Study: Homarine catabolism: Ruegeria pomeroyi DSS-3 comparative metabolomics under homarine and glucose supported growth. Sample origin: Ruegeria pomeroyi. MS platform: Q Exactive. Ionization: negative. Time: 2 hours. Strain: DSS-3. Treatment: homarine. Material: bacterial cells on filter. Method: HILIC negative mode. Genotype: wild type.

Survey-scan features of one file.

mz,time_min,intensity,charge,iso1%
80.9156,16.80,3.7e4,-,-
61.0172,16.81,1.7e5,-,-
180.9574,16.81,4.7e4,-,-
138.0298,16.81,4.3e4,-,-
133.0132,16.81,3.9e4,-,-
185.0824,16.81,3.4e4,-,-
140.0455,16.83,4.8e4,-,-
178.0614,16.83,4.7e4,-,-
90.9701,16.86,4.3e5,-,-
61.1153,16.88,9.1e4,-,-
69.0081,16.88,6.8e4,-,-
162.9592,16.89,1.7e5,-,-
122.9664,16.91,1.1e5,-,-
262.9075,16.91,6.3e4,-,-
116.9584,16.91,4.3e4,-,-
652.2110,16.91,3.8e4,-,-
216.1349,16.92,5.7e4,-,-
222.9145,16.94,1.0e5,-,-
129.0295,16.94,5.5e4,-,-
131.0353,16.96,2.3e5,-,-
162.0664,16.96,1.2e5,-,-
160.0508,16.96,8.5e4,-,-
210.0780,16.96,7.2e4,-,-
174.0665,16.96,5.5e4,-,-
201.0775,16.96,4.7e4,-,-
182.9307,16.96,3.6e4,-,-
157.0112,17.00,5.1e4,-,-
179.0568,17.00,4.8e4,-,-
161.0824,17.00,4.4e4,-,-
115.0137,17.00,3.4e4,-,-
235.1212,17.02,5.5e4,-,-
238.8886,17.02,3.8e4,-,-
103.0388,17.02,3.6e4,-,-
156.9956,17.04,4.6e4,-,-
129.0546,17.05,4.0e4,-,-
84.0191,17.07,4.6e4,-,-
95.9790,17.08,3.2e5,-,-
67.0289,17.08,4.6e4,-,-
214.0799,17.10,1.2e5,-,-
112.0141,17.13,4.2e4,-,-
214.0812,17.15,1.1e5,-,-
133.0590,17.15,5.5e4,-,-
226.8383,17.15,3.7e4,-,-
61.1153,17.18,1.4e5,-,-
74.9925,17.18,6.8e4,-,-
82.9597,17.18,3.9e4,-,-
140.9646,17.18,3.8e4,-,-
61.0166,17.20,1.8e5,-,-
65.0133,17.24,4.2e5,-,-
136.0506,17.24,3.4e5,-,-
92.0242,17.24,3.3e5,-,-
122.0349,17.24,2.6e5,-,-
107.0239,17.24,2.2e5,-,-
98.0235,17.24,2.1e5,-,-
66.0085,17.24,2.0e5,-,-
108.0191,17.24,1.2e5,-,-
177.0774,17.24,1.1e5,-,-
84.0191,17.24,8.0e4,-,-
127.0502,17.24,7.1e4,-,-
67.0289,17.24,7.1e4,-,-
112.0392,17.24,6.6e4,-,-
123.0189,17.24,6.2e4,-,-
140.0455,17.24,6.2e4,-,-
98.0348,17.24,5.6e4,-,-
216.0886,17.24,3.9e4,-,-
320.8955,17.26,5.3e4,-,-
184.0621,17.26,3.9e4,-,-
152.0344,17.26,3.5e4,-,-
61.0016,17.28,9.7e4,-,-
228.0886,17.28,3.8e4,-,-
234.9322,17.28,3.8e4,-,-
119.0604,17.28,3.6e4,-,-
294.9036,17.34,3.7e4,-,-
61.0174,17.36,1.7e5,-,-
61.0166,17.41,1.8e5,-,-
165.0773,17.42,5.1e4,-,-
61.0043,17.42,4.3e4,-,-
98.9656,17.44,4.5e4,-,-
139.0503,17.44,4.4e4,-,-
358.8805,17.49,4.3e4,-,-
66.0085,17.52,1.2e5,-,-
112.0392,17.52,4.7e4,-,-
98.0348,17.52,4.5e4,-,-
201.0775,17.52,3.9e4,-,-
108.0385,17.52,3.7e4,-,-
174.0665,17.52,3.6e4,-,-
126.0297,17.52,3.4e4,-,-
140.0455,17.55,5.1e4,-,-
184.0623,17.55,3.8e4,-,-
123.9009,17.55,3.5e4,-,-
126.9039,17.60,3.5e4,-,-
107.0371,17.61,4.3e4,-,-
100.0028,17.61,4.2e4,-,-
135.0302,17.61,3.5e4,-,-
155.0583,17.63,5.8e4,-,-
68.9945,17.63,5.6e4,-,-
134.0349,17.68,2.2e5,-,-
133.0397,17.68,7.4e4,-,-
61.0260,17.69,4.7e4,-,-
129.0546,17.69,3.6e4,-,-
188.0571,17.69,3.5e4,-,-
112.0141,17.73,3.8e4,-,-
78.9657,17.73,3.5e4,-,-
119.0603,17.74,4.4e4,-,-
105.9348,17.76,3.9e4,-,-
61.0265,17.79,4.3e4,-,-
180.0771,17.79,4.0e4,-,-
214.0802,17.81,1.2e5,-,-
107.0371,17.81,3.6e4,-,-
61.1154,17.82,1.0e5,-,-
61.0170,17.84,1.3e5,-,-
205.0725,17.84,3.5e4,-,-
178.0614,17.84,3.5e4,-,-
131.0353,17.85,1.7e5,-,-
61.0368,17.87,3.8e4,-,-
91.0289,17.98,3.8e5,-,-
61.1153,17.98,1.2e5,-,-
116.0243,17.98,5.8e4,-,-
216.0886,17.98,5.5e4,-,-
174.0666,17.98,5.4e4,-,-
110.0236,17.98,4.9e4,-,-
61.0165,18.00,1.6e5,-,-
61.0078,18.00,3.6e4,-,-
220.9358,18.03,5.0e4,-,-
135.0302,18.03,4.2e4,-,-
204.0887,18.03,3.8e4,-,-
74.9924,18.05,6.4e4,-,-
61.0260,18.05,3.9e4,-,-
85.0395,18.05,3.5e4,-,-
66.0085,18.06,1.6e5,-,-
76.9868,18.06,6.6e4,-,-
98.0347,18.06,4.8e4,-,-
154.0613,18.06,4.3e4,-,-
151.0504,18.06,3.8e4,-,-
235.1211,18.10,4.4e4,-,-
129.0546,18.10,4.1e4,-,-
116.0342,18.10,4.0e4,-,-
61.0366,18.10,4.0e4,-,-
94.0034,18.10,3.9e4,-,-
191.0932,18.11,4.0e4,-,-
61.0359,18.14,8.0e4,-,-
77.9683,18.18,3.5e4,-,-
115.0753,18.21,1.8e5,-,-
257.9248,18.21,3.6e4,-,-
117.0909,18.22,4.0e4,-,-
61.0194,18.24,4.9e4,-,-
61.0271,18.30,5.0e4,-,-
135.0302,18.32,4.7e4,-,-
214.0807,18.34,1.1e5,-,-
92.0323,18.34,3.9e4,-,-
151.0504,18.34,3.8e4,-,-
78.9656,18.34,3.6e4,-,-
61.0080,18.35,5.7e4,-,-
84.9894,18.39,4.8e4,-,-
112.0141,18.39,4.6e4,-,-
110.0236,18.39,3.8e4,-,-
126.0298,18.39,3.6e4,-,-
280.9035,18.40,4.5e4,-,-
61.0165,18.43,1.5e5,-,-
61.0089,18.43,5.5e4,-,-
66.0085,18.45,2.5e5,-,-
133.0509,18.45,1.9e5,-,-
108.0191,18.45,1.6e5,-,-
161.0460,18.45,1.1e5,-,-
113.0345,18.45,8.1e4,-,-
191.0569,18.45,6.4e4,-,-
108.0385,18.45,5.8e4,-,-
184.0622,18.45,5.2e4,-,-
160.0620,18.45,5.0e4,-,-
174.0665,18.45,4.8e4,-,-
151.0615,18.45,4.4e4,-,-
146.0543,18.45,4.3e4,-,-
85.0395,18.45,3.8e4,-,-
191.0933,18.45,3.5e4,-,-
95.0238,18.48,1.9e5,-,-
107.0432,18.48,1.8e5,-,-
119.0239,18.48,1.0e5,-,-
90.0085,18.48,9.9e4,-,-
193.0725,18.48,5.8e4,-,-
178.0614,18.48,4.5e4,-,-
137.0459,18.48,3.9e4,-,-
203.0935,18.48,3.8e4,-,-
158.0463,18.48,3.8e4,-,-
76.0027,18.48,3.5e4,-,-
61.0030,18.57,6.9e4,-,-
165.0186,18.61,3.5e4,-,-
61.0168,18.63,2.4e5,-,-
174.9539,18.63,3.4e4,-,-
96.9589,18.66,3.9e5,-,-
117.0909,18.66,4.3e4,-,-
84.9894,18.66,3.7e4,-,-
199.1699,18.68,5.2e4,-,-
61.0271,18.69,3.9e4,-,-
110.0236,18.73,4.1e4,-,-
105.0446,18.79,2.6e5,-,-
151.0504,18.79,5.6e4,-,-
191.0569,18.79,3.8e4,-,-
144.9745,18.81,5.1e4,-,-
157.0112,18.81,4.2e4,-,-
112.0392,18.81,4.1e4,-,-
